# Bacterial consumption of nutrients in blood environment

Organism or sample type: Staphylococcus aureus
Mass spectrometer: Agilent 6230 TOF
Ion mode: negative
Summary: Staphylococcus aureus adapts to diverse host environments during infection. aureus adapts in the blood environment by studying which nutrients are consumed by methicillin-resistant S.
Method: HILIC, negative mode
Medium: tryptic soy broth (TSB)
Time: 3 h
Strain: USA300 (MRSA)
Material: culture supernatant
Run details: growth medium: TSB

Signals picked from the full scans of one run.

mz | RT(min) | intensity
537.147 | 2.84 | 9.9e3
326.134 | 2.84 | 9.4e3
356.017 | 2.84 | 9.2e3
520.163 | 2.84 | 8.3e3
417.074 | 2.84 | 7.9e3
385.135 | 2.85 | 4.4e4
513.194 | 2.85 | 2.5e4
393.183 | 2.85 | 1.7e4
338.075 | 2.85 | 1.6e4
319.088 | 2.85 | 1.4e4
124.954 | 2.85 | 1.2e4
568.263 | 2.85 | 1.2e4
582.280 | 2.85 | 1.2e4
524.167 | 2.85 | 1.1e4
362.111 | 2.85 | 1.1e4
527.231 | 2.85 | 1.0e4
514.184 | 2.85 | 1.0e4
240.992 | 2.85 | 8.1e3
138.859 | 2.85 | 7.9e3
113.934 | 2.85 | 7.9e3
372.042 | 2.85 | 7.8e3
565.196 | 2.85 | 7.6e3
636.235 | 2.85 | 7.2e3
496.013 | 2.85 | 6.8e3
440.096 | 2.85 | 6.5e3
313.047 | 2.85 | 6.4e3
445.095 | 2.85 | 6.2e3
231.930 | 2.87 | 2.3e4
421.181 | 2.87 | 1.8e4
515.136 | 2.87 | 9.6e3
617.247 | 2.87 | 7.2e3
548.164 | 2.87 | 7.0e3
302.097 | 2.87 | 6.9e3
182.029 | 2.87 | 6.8e3
329.150 | 2.87 | 6.6e3
324.083 | 2.87 | 6.1e3
87.007 | 2.89 | 6.8e3
1037.992 | 2.89 | 6.8e3
696.257 | 2.89 | 6.2e3
234.988 | 2.90 | 2.2e4
